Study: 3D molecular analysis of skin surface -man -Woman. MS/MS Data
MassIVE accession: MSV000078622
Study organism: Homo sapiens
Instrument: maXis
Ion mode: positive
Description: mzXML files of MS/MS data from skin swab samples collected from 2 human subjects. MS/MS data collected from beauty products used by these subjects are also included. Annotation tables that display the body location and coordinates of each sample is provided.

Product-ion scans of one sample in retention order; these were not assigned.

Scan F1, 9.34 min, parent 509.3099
strong (>30%): 509.3123 507.5605 507.3031 507.0137 488.4206 475.3153 465.4701 458.3701 451.7813 425.3228 403.3470 345.1856 339.7424 314.8047 285.8027 271.2139 247.2529 247.0151 226.9109 174.0227 117.0881 97.1035

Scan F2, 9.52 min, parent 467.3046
strong (>30%): 465.2657 465.1619 465.1104 464.2946 459.8079 433.5318 393.3300 381.3764 355.7706 317.2959 315.2856 314.9995 285.7561 278.3432 270.9836 265.9700 265.0005 225.0864 218.9218 214.2301 133.9898 133.0814

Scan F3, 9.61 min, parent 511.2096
strong (>30%): 142.9396
medium (5-30%): 509.3382 508.5959 508.5418 508.3426 488.6729 488.0000 480.8473 480.3587 479.3517 479.0859 469.2145 441.2153 429.3319 428.0718 402.7242 378.3825 378.3206 276.0970 268.9581 226.9566 160.9547

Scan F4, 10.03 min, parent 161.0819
strong (>30%): 146.0855 125.9862 117.0629
medium (5-30%): 146.9407

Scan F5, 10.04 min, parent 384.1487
strong (>30%): 382.4390 382.4123 382.3345 382.1555 345.0655 343.2196 338.3811 331.1208 319.9471 317.9178 317.2014 302.8358 298.1682 263.0838 258.8018 258.0020 248.8722 245.9011 234.8040 181.9699 143.1062 112.8922

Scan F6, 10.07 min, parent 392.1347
strong (>30%): 390.1881 390.1606 380.7756 356.1435 350.8826 349.1811 325.9050 322.8905 317.1588 311.1237 310.8991 309.8928 308.8707 304.8929 264.8490 254.8152 252.0178 190.9121 114.0295 112.8911
medium (5-30%): 359.8713 307.8991

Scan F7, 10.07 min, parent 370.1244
strong (>30%): 368.4305 324.3189 268.2574 238.8496 234.9045 232.8958 219.0875 205.1981 204.9284 190.9111 175.1490 150.1033 147.1168 120.9402 95.0829
medium (5-30%): 368.2096 220.0666 201.1625 189.1673 169.9651 149.9887 114.8939

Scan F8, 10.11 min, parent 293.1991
strong (>30%): 160.1340
medium (5-30%): 291.2233 273.2122 248.9662 242.1956 226.9545 223.0202 161.1391 139.0948
weak (<5%): 166.1292 160.1811
